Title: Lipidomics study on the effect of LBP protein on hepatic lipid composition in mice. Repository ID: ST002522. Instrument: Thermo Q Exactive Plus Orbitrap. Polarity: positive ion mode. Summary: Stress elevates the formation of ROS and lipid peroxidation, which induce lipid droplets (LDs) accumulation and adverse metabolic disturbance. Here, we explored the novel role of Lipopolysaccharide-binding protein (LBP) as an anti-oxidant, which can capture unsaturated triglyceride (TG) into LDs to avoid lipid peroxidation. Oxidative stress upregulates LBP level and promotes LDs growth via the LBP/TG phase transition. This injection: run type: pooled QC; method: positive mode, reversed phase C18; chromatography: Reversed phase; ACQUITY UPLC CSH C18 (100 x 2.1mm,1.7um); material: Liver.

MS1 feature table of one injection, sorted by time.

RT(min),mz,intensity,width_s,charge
17.49,565.5572,4.2e6,5,-
17.49,591.5732,2.9e6,4,1
17.49,565.5218,2.3e6,4,-
17.49,964.8745,2.0e6,5,-
17.49,990.8870,1.3e6,4,-
17.49,271.2278,5.4e5,4,-
17.50,916.9104,4.6e6,4,1
17.50,810.7561,3.1e6,4,-
17.50,898.8974,1.4e6,4,-
17.50,610.1877,1.1e6,6,-
17.50,391.2857,6.8e5,7,-
17.52,963.8387,1.2e7,4,1
17.52,914.8568,6.3e6,7,1
17.52,965.8753,2.3e6,4,-
17.52,269.2275,1.4e6,9,-
17.52,996.8966,9.2e5,5,-
17.54,1028.9628,7.8e6,4,1
17.54,1042.9788,6.4e6,4,1
17.54,659.6006,6.0e6,4,-
17.54,239.7175,5.3e6,4,2
17.54,631.5689,3.9e6,4,-
17.54,1129.0165,2.7e6,5,1
17.54,1102.9999,2.1e6,3,-
17.54,327.2544,1.2e6,8,-
17.55,233.4643,1.0e7,4,-
17.55,233.2209,4.9e6,6,-
17.55,940.8729,4.8e6,9,1
17.55,1768.6358,1.9e6,3,-
17.57,605.5532,1.2e7,6,1
17.57,226.9601,9.2e6,4,-
17.57,911.8067,8.9e6,7,1
17.57,226.7163,7.3e6,5,-
17.57,578.5248,7.1e6,6,-
17.57,1714.5956,4.9e6,4,1
17.57,226.9670,4.8e6,5,-
17.57,1739.6046,3.1e6,10,-
17.57,206.1904,2.9e6,5,-
17.57,907.7736,2.7e6,15,-
17.59,220.4630,1.1e7,5,-
17.59,1687.5743,5.8e6,4,1
